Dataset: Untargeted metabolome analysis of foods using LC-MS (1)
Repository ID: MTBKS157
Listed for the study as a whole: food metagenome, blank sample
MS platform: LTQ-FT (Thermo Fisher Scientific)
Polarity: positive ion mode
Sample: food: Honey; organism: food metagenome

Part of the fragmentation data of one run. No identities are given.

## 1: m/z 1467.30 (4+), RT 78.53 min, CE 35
         m/e    Rel. Int.
=========================
    1908.672            6
    1910.494           53
    1924.455            5
    1939.544            6
    1949.072            7
    1950.026           33
    1953.131           13
    1955.885           10
    1957.096           20
    1966.174            7
    1978.047           31
    1981.637           20
    1984.922           31
    1986.206           12
    1986.850            8
    1988.334           28
    1994.272          100
    1995.641            5

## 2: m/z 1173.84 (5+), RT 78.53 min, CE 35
         m/e    Rel. Int.
=========================
    1155.544            8
    1407.452           15
    1891.963           25
    1895.374           22
    1912.667           14
    1917.032           23
    1932.107           49
    1938.343            9
    1949.327           15
    1963.601           10
    1968.884           84
    1970.523           30
    1974.463           40
    1980.411          100
    1994.152           22
    1995.847           79
    1997.381            8
    1998.463           10

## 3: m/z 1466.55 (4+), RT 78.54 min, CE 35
         m/e    Rel. Int.
=========================
    1850.802           24
    1856.010           82
    1888.263          100
    1897.909           10
    1906.451           51
    1925.026           52
    1936.292           10
    1937.871           35
    1952.571           26
    1963.780           14
    1977.586           28
    1980.949           21
    1982.599           10
    1984.166           30
    1985.046           18
    1990.534           74
    1992.738           15
    1997.587           73

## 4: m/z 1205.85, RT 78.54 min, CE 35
         m/e    Rel. Int.
=========================
     852.851          100
    1157.141           46

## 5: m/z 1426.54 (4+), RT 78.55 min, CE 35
         m/e    Rel. Int.
=========================
    1850.428            5
    1877.680            9
    1902.303            8
    1919.161           29
    1927.531            6
    1935.058            5
    1939.528            4
    1949.581           10
    1957.786            4
    1964.446            5
    1965.561           14
    1967.047            5
    1969.407           10
    1971.150           14
    1972.323           24
    1975.726          100
    1987.935           27
    1997.741            6

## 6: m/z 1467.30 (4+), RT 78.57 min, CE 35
         m/e    Rel. Int.
=========================
    1852.440           10
    1889.686           38
    1920.764            8
    1923.675           10
    1925.843           94
    1937.431            9
    1944.455           10
    1947.835           12
    1950.550            9
    1953.284            8
    1955.058           29
    1966.360          100
    1974.060           27
    1978.290           16
    1981.054            7
    1990.690           12
    1992.669           71
    1994.702           19

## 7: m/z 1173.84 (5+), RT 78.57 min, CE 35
         m/e    Rel. Int.
=========================
    1126.064           13
    1151.887           15
    1155.467           49
    1279.237           21
    1307.636           21
    1407.242           11
    1889.499           20
    1948.194           56
    1954.080           52
    1960.679           61
    1967.079           61
    1967.800           21
    1978.225           24
    1979.010          100
    1980.903           12
    1982.970           33
    1986.261           38
    1992.409           17

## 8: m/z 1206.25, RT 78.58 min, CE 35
         m/e    Rel. Int.
=========================
     861.441           55
    1005.114           39
    1187.761          100

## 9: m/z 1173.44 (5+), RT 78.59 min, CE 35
         m/e    Rel. Int.
=========================
    1860.912            4
    1871.251           11
    1892.434            6
    1900.299            2
    1911.989            7
    1924.129            4
    1925.108            3
    1931.307            2
    1932.097            4
    1945.344           24
    1949.649            4
    1952.272            7
    1954.191            2
    1958.502            2
    1982.167            3
    1984.621          100
    1992.639            4
    1997.484            5

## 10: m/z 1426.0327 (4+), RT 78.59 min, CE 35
         m/e    Rel. Int.
=========================
    1842.081            5
    1867.408            5
    1880.558           70
    1913.552            4
    1914.502            7
    1928.987            6
    1933.019            6
    1937.860           45
    1956.213            4
    1957.486           14
    1965.272            4
    1966.104            4
    1972.687            9
    1981.448          100
    1984.960            3
    1985.847           29
    1994.415           12
    1999.185            6

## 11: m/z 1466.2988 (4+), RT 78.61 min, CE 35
         m/e    Rel. Int.
=========================
    1741.210            9
    1933.240            9
    1938.422           17
    1942.687            8
    1943.874           29
    1952.898            7
    1958.154            7
    1963.277           47
    1967.242           13
    1969.724           12
    1973.839           11
    1974.816           63
    1976.599           12
    1982.178           33
    1985.348          100
    1989.760           54
    1993.892           22
    1996.549           21

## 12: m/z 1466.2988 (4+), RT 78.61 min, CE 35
         m/e    Rel. Int.
=========================
    1897.621            6
    1907.271            4
    1909.797            6
    1926.941            5
    1935.858            6
    1952.135           10
    1953.533           16
    1954.183           10
    1962.447           36
    1966.288            4
    1971.091            3
    1976.724           55
    1980.979            9
    1982.822          100
    1984.326            9
    1994.804            3
    1995.562            8
    1998.343           56

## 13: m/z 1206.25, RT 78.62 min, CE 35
         m/e    Rel. Int.
=========================
     982.734           65
     986.828           51
    1076.109           36
    1082.425           40
    1112.953           39
    1182.113          100

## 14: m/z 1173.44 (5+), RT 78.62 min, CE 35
         m/e    Rel. Int.
=========================
    1890.323            6
    1905.089           12
    1912.590           10
    1924.440            6
    1926.861          100
    1930.576            6
    1933.854            6
    1940.710            6
    1941.512            8
    1957.219           10
    1961.171            6
    1970.850            8
    1975.998           18
    1985.842            9
    1987.998            8
    1991.973           15
    1993.319            6
    1996.406           13

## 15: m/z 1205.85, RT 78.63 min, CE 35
         m/e    Rel. Int.
=========================
     858.704           31
     994.813           24
    1057.067           61
    1187.316          100

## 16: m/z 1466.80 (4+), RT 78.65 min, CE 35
         m/e    Rel. Int.
=========================
    1809.645           26
    1812.716           18
    1866.919           14
    1908.501           21
    1913.556           21
    1930.292           16
    1943.005           17
    1952.151           18
    1954.149           89
    1958.467           27
    1962.237           26
    1964.688           15
    1967.534           24
    1968.221          100
    1979.150           42
    1983.812           19
    1993.277           14
    1999.454           13

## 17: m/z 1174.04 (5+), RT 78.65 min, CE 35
         m/e    Rel. Int.
=========================
    1126.429           28
    1155.548           74
    1279.419           33
    1307.855           41
    1407.517          100
    1901.881           18
    1916.204           64
    1932.308           21
    1941.412           76
    1944.341           16
    1959.592           44
    1962.023           19
    1965.657           49
    1970.864           60
    1975.602           29
    1985.670           33
    1987.488           20
    1996.681           67

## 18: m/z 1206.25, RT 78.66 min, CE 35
         m/e    Rel. Int.
=========================
    1047.375           16
    1125.016           13
    1154.744           36
    1158.528           48
    1184.347           31
    1187.900          100

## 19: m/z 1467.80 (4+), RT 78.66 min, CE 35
         m/e    Rel. Int.
=========================
    1830.699            5
    1854.566            9
    1858.331           56
    1867.022            5
    1892.507           11
    1902.685            4
    1925.997            7
    1926.796            7
    1934.847           31
    1961.564            5
    1971.331           17
    1973.374          100
    1989.120           17
    1991.021            7
    1992.846           10
    1993.663            4
    1997.444            5
    1999.875           66

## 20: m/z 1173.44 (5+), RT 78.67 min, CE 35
         m/e    Rel. Int.
=========================
    1884.494            5
    1898.596           16
    1909.558            1
    1919.765            2
    1936.248            6
    1937.651            6
    1948.071            1
    1949.421            3
    1957.056            2
    1965.745            9
    1966.939            3
    1969.473           12
    1979.707            6
    1980.715           13
    1981.604            3
    1991.222          100
    1993.779            5
    1999.768            3

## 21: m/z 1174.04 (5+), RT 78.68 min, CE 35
         m/e    Rel. Int.
=========================
    1149.999            5
    1155.552           32
    1307.696           29
    1354.244            8
    1407.395           29
    1883.152           10
    1924.812            5
    1939.577          100
    1947.028           13
    1960.401           12
    1969.519           16
    1976.375            9
    1980.336           35
    1982.184            6
    1983.089           10
    1983.974           20
    1985.886           21
    1995.429           39

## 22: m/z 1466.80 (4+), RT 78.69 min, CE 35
         m/e    Rel. Int.
=========================
    1868.409           13
    1887.841           45
    1921.673           10
    1935.426           25
    1948.233           26
    1953.426           29
    1954.181           34
    1957.090          100
    1974.945           18
    1977.268           20
    1980.292           34
    1982.253           18
    1983.256           13
    1986.430           31
    1987.107           64
    1995.472           15
    1997.716           24
    1999.724           73

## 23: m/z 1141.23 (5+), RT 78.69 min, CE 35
         m/e    Rel. Int.
=========================
    1123.117            4
    1866.735            4
    1877.714           13
    1880.062            4
    1907.542           23
    1920.323          100
    1943.372            9
    1950.439            4
    1952.201            7
    1955.916            4
    1957.185            9
    1960.019            5
    1962.065           30
    1967.710           12
    1974.575           52
    1982.978            7
    1988.610            7
    1993.605           18

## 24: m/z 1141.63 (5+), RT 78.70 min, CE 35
         m/e    Rel. Int.
=========================
    1123.130           39
    1238.871            9
    1267.243           16
    1313.380            8
    1366.954           21
    1865.516           28
    1866.666           15
    1898.907           32
    1935.206           11
    1944.662           16
    1951.944           83
    1961.439            8
    1964.529           27
    1969.882           10
    1977.467           13
    1980.546          100
    1982.934           11
    1988.060           21

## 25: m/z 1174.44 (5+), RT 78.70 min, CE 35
         m/e    Rel. Int.
=========================
    1123.035            7
    1126.264           32
    1155.772          100
    1191.319            9
    1251.416           10
    1279.600           19
    1303.399            7
    1307.988           21
    1354.377           14
    1382.763           12
    1407.788           77
    1802.819            8
    1877.566           10
    1953.628            7
    1956.227           11
    1968.341           41
    1976.983           17
    1985.529           13

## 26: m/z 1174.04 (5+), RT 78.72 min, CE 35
         m/e    Rel. Int.
=========================
    1022.726            9
    1155.475           51
    1279.472           14
    1307.805            8
    1403.375            9
    1407.424           38
    1854.734           14
    1929.632            9
    1932.898           19
    1934.103           98
    1939.564           15
    1971.030           53
    1985.916           33
    1988.094           16
    1994.380            9
    1995.019           25
    1997.383           20
    1999.928          100

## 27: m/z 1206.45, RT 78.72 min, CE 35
         m/e    Rel. Int.
=========================
     832.401           16
    1014.174           11
    1029.417            7
    1053.719           10
    1058.431            8
    1064.520           12
    1070.500           18
    1082.307           11
    1158.624           45
    1159.312            8
    1167.271            8
    1182.838           14
    1184.496           61
    1187.942          100
    1190.306            8

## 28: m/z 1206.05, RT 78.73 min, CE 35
         m/e    Rel. Int.
=========================
    1012.873           25
    1124.471           26
    1135.939           59
    1140.641           51
    1177.334          100

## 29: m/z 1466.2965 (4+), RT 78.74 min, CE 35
         m/e    Rel. Int.
=========================
    1852.843           14
    1882.253          100
    1884.143           11
    1898.247           36
    1902.952           66
    1930.630           12
    1932.827           27
    1936.182           26
    1952.787           23
    1956.351           11
    1957.198           16
    1960.854           16
    1979.522           18
    1981.690           42
    1984.467           19
    1985.668           49
    1991.498           19
    1993.526           17

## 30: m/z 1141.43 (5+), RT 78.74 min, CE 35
         m/e    Rel. Int.
=========================
    1123.020           40
    1366.794           21
    1778.005            8
    1886.523          100
    1893.926           14
    1911.688           18
    1913.501           11
    1942.476           11
    1953.271            8
    1956.588           22
    1971.486           10
    1978.732           56
    1981.234           13
    1984.052           37
    1988.334           10
    1991.165           19
    1996.554           71
    1998.649           11
